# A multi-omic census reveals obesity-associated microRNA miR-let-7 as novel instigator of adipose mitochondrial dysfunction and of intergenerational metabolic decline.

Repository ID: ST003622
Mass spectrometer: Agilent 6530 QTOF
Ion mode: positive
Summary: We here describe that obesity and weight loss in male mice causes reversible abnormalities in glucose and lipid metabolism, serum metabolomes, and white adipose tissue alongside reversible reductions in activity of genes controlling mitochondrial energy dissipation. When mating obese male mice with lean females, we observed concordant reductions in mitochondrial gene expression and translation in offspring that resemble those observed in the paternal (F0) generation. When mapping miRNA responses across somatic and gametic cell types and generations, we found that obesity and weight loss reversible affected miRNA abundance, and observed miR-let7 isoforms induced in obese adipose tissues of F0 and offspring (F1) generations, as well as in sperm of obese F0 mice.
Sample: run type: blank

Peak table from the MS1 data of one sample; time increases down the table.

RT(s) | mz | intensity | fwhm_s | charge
317 | 712.223 | 7.3e2 | 2 | -
317 | 646.303 | 1.8e3 | 4 | 1
317 | 682.580 | 1.2e3 | 2 | -
317 | 163.136 | 9.7e2 | 3 | -
317 | 391.282 | 8.7e2 | 8 | -
317 | 781.211 | 8.4e2 | 2 | -
317 | 232.099 | 1.5e3 | 4 | -
317 | 646.291 | 1.4e3 | 4 | 1
317 | 368.105 | 1.2e3 | 2 | -
317 | 139.963 | 7.6e2 | 7 | -
318 | 232.095 | 2.2e3 | 3 | -
318 | 291.122 | 7.3e2 | 4 | -
318 | 140.068 | 3.1e3 | 10 | -
318 | 757.248 | 1.7e3 | 3 | 1
318 | 763.263 | 1.4e3 | 2 | -
318 | 382.137 | 1.2e3 | 2 | -
318 | 673.278 | 1.2e3 | 2 | -
318 | 883.265 | 1.0e3 | 2 | -
318 | 151.036 | 7.6e2 | 4 | -
319 | 390.122 | 1.5e3 | 3 | 2
319 | 159.009 | 7.8e2 | 2 | -
319 | 690.323 | 1.4e3 | 2 | -
319 | 154.970 | 8.4e2 | 4 | -
319 | 475.156 | 3.4e3 | 2 | -
319 | 251.163 | 2.6e3 | 2 | -
319 | 791.320 | 1.7e3 | 1 | -
319 | 158.963 | 1.4e3 | 18 | -
320 | 374.181 | 2.5e3 | 3 | -
320 | 401.145 | 2.4e3 | 3 | 2
320 | 448.218 | 1.8e3 | 2 | -
320 | 491.129 | 1.3e3 | 2 | -
320 | 401.642 | 1.1e3 | 3 | -
320 | 211.170 | 9.7e2 | 2 | -
320 | 154.966 | 8.9e2 | 3 | -
320 | 84.960 | 8.5e2 | 11 | -
320 | 695.277 | 7.5e2 | 2 | -
320 | 412.136 | 1.3e3 | 2 | -
320 | 185.116 | 1.0e3 | 5 | -
320 | 149.987 | 9.6e2 | 5 | -
320 | 102.014 | 9.3e2 | 13 | -
320 | 404.146 | 1.3e3 | 2 | -
321 | 717.298 | 7.2e2 | 2 | -
321 | 426.165 | 1.2e3 | 2 | -
321 | 829.331 | 9.8e2 | 2 | -
321 | 734.340 | 8.6e2 | 3 | -
321 | 307.107 | 7.2e2 | 3 | -
321 | 418.184 | 3.1e3 | 3 | -
321 | 792.380 | 1.8e3 | 3 | 1
321 | 634.307 | 1.4e3 | 6 | -
322 | 202.217 | 1.7e3 | 1 | -
322 | 179.990 | 7.5e2 | 14 | -
322 | 251.091 | 2.5e3 | 2 | 1
322 | 852.433 | 2.4e3 | 2 | -
322 | 519.179 | 2.1e3 | 2 | 1
322 | 492.245 | 1.7e3 | 2 | -
322 | 440.184 | 1.7e3 | 5 | 1
322 | 223.988 | 1.6e3 | 13 | -
322 | 437.185 | 1.6e3 | 3 | -
322 | 116.071 | 1.0e3 | 4 | -
322 | 124.087 | 7.5e2 | 6 | -
322 | 302.043 | 3.1e3 | 2 | -
322 | 158.960 | 1.2e3 | 3 | -
322 | 857.391 | 8.6e2 | 2 | -
323 | 110.013 | 1.2e3 | 6 | -
323 | 230.173 | 2.5e3 | 2 | -
323 | 171.149 | 1.2e3 | 1 | -
323 | 353.159 | 8.5e2 | 4 | -
323 | 382.698 | 2.3e3 | 2 | -
323 | 262.239 | 1.8e3 | 2 | -
323 | 451.212 | 1.7e3 | 2 | 2
323 | 90.008 | 1.0e3 | 6 | -
323 | 329.187 | 8.0e2 | 2 | -
323 | 694.133 | 7.5e2 | 3 | -
324 | 156.042 | 1.2e3 | 10 | -
324 | 264.156 | 1.2e3 | 2 | -
324 | 154.966 | 1.0e3 | 3 | -
324 | 609.205 | 9.4e2 | 11 | -
324 | 536.269 | 2.2e3 | 2 | -
324 | 136.051 | 1.6e3 | 10 | -
324 | 541.224 | 1.1e3 | 2 | -
324 | 391.284 | 8.4e2 | 2 | -
324 | 88.508 | 8.3e2 | 6 | -
325 | 265.084 | 2.3e3 | 2 | -
325 | 152.020 | 1.2e3 | 2 | -
325 | 470.749 | 1.0e3 | 2 | -
325 | 268.066 | 7.4e2 | 5 | -
325 | 171.139 | 1.4e3 | 2 | -
325 | 195.996 | 8.6e2 | 5 | -
326 | 183.989 | 9.9e2 | 3 | -
326 | 109.075 | 8.6e2 | 10 | -
326 | 110.011 | 1.5e3 | 13 | -
326 | 147.983 | 7.8e2 | 14 | -
326 | 580.296 | 1.4e3 | 2 | -
327 | 253.045 | 3.2e3 | 2 | -
327 | 455.102 | 2.0e3 | 2 | -
327 | 417.127 | 1.7e3 | 2 | -
327 | 144.531 | 1.4e3 | 2 | -
327 | 440.175 | 1.3e3 | 3 | -
327 | 550.209 | 1.2e3 | 6 | -
327 | 173.033 | 1.2e3 | 2 | -
327 | 279.044 | 1.0e3 | 3 | -
327 | 224.130 | 9.7e2 | 3 | -
327 | 163.075 | 8.5e2 | 3 | -
327 | 345.052 | 3.5e3 | 2 | -
327 | 164.025 | 3.4e3 | 2 | -
327 | 505.181 | 3.4e3 | 2 | 1
327 | 461.152 | 2.7e3 | 2 | -
327 | 118.086 | 2.5e3 | 33 | -
327 | 165.044 | 1.9e3 | 2 | -
327 | 143.512 | 1.6e3 | 2 | -
327 | 260.037 | 1.3e3 | 2 | -
327 | 113.963 | 1.1e3 | 2 | -
327 | 517.167 | 8.1e2 | 3 | -
327 | 120.058 | 7.9e2 | 2 | -
327 | 247.033 | 7.7e2 | 2 | -
327 | 395.147 | 2.0e3 | 7 | -
328 | 456.318 | 7.3e2 | 3 | -
328 | 309.112 | 2.0e3 | 2 | -
329 | 228.232 | 1.2e3 | 1 | -
329 | 258.134 | 3.3e3 | 2 | -
329 | 263.085 | 3.1e3 | 2 | -
329 | 142.960 | 9.0e2 | 7 | -
329 | 159.079 | 8.4e2 | 4 | -
329 | 100.156 | 1.3e3 | 8 | -
329 | 241.110 | 8.6e2 | 2 | -
330 | 156.043 | 9.3e2 | 3 | -
330 | 90.011 | 8.0e2 | 6 | -
330 | 179.990 | 7.4e2 | 2 | -
330 | 122.964 | 1.5e3 | 35 | -
330 | 158.966 | 1.4e3 | 5 | -
330 | 145.987 | 1.1e3 | 2 | -
330 | 199.129 | 1.0e3 | 4 | -
330 | 145.075 | 9.2e2 | 2 | -
330 | 227.126 | 8.2e2 | 11 | -
331 | 384.294 | 8.8e2 | 5 | -
331 | 223.988 | 1.3e3 | 3 | -
331 | 461.159 | 1.2e3 | 3 | -
331 | 484.202 | 1.1e3 | 5 | -
331 | 184.984 | 9.0e2 | 6 | -
331 | 144.032 | 7.8e2 | 5 | -
331 | 357.054 | 2.8e3 | 2 | -
331 | 265.046 | 2.6e3 | 2 | -
331 | 179.032 | 1.8e3 | 2 | 2
331 | 203.069 | 1.7e3 | 2 | -
331 | 329.098 | 1.4e3 | 2 | -
331 | 238.108 | 1.3e3 | 2 | -
331 | 389.250 | 1.0e3 | 4 | -
331 | 150.533 | 9.0e2 | 2 | -
331 | 151.035 | 8.6e2 | 4 | -
331 | 175.076 | 8.1e2 | 2 | -
332 | 359.205 | 2.9e3 | 2 | -
332 | 505.181 | 1.5e3 | 2 | -
332 | 316.028 | 1.4e3 | 2 | -
332 | 397.171 | 1.3e3 | 3 | -
332 | 171.048 | 1.0e3 | 3 | -
333 | 156.045 | 7.4e2 | 2 | -
333 | 140.963 | 7.8e2 | 2 | -
333 | 195.122 | 7.6e2 | 2 | -
333 | 336.149 | 2.3e3 | 5 | -
333 | 455.150 | 1.0e3 | 2 | -
334 | 287.269 | 1.1e3 | 2 | -
335 | 390.211 | 2.9e3 | 2 | -
335 | 167.013 | 1.8e3 | 18 | -
335 | 194.122 | 9.0e2 | 7 | -
335 | 391.280 | 7.9e2 | 6 | -
335 | 143.960 | 7.3e2 | 9 | -
335 | 552.335 | 3.1e3 | 2 | 1
335 | 395.162 | 2.2e3 | 2 | -
335 | 223.991 | 1.4e3 | 6 | -
335 | 100.187 | 7.6e2 | 5 | -
335 | 242.285 | 2.8e3 | 1 | -
335 | 434.238 | 1.7e3 | 2 | -
335 | 185.115 | 8.9e2 | 6 | -
336 | 300.290 | 3.5e3 | 2 | -
336 | 125.986 | 3.5e3 | 45 | -
336 | 374.100 | 3.1e3 | 5 | -
336 | 543.138 | 1.5e3 | 2 | -
336 | 516.200 | 1.1e3 | 2 | -
336 | 368.179 | 8.1e2 | 3 | -
336 | 596.364 | 1.2e3 | 2 | -
336 | 97.969 | 1.7e3 | 27 | -
336 | 350.068 | 1.5e3 | 2 | -
336 | 694.139 | 1.4e3 | 3 | -
336 | 716.124 | 1.2e3 | 6 | -
336 | 478.264 | 9.6e2 | 2 | -
337 | 405.207 | 1.3e3 | 2 | -
337 | 184.990 | 9.4e2 | 4 | -
337 | 362.213 | 7.2e2 | 4 | -
337 | 367.174 | 3.3e3 | 7 | -
337 | 158.963 | 1.6e3 | 13 | -
337 | 560.226 | 1.6e3 | 2 | -
337 | 587.164 | 1.3e3 | 2 | 1
337 | 145.986 | 1.1e3 | 2 | -
337 | 383.153 | 1.3e3 | 4 | -
338 | 109.100 | 2.4e3 | 2 | -
338 | 151.111 | 2.3e3 | 7 | -
338 | 207.078 | 1.5e3 | 2 | -
338 | 217.105 | 1.2e3 | 9 | -
338 | 275.040 | 1.2e3 | 2 | -
338 | 434.199 | 2.3e3 | 2 | -
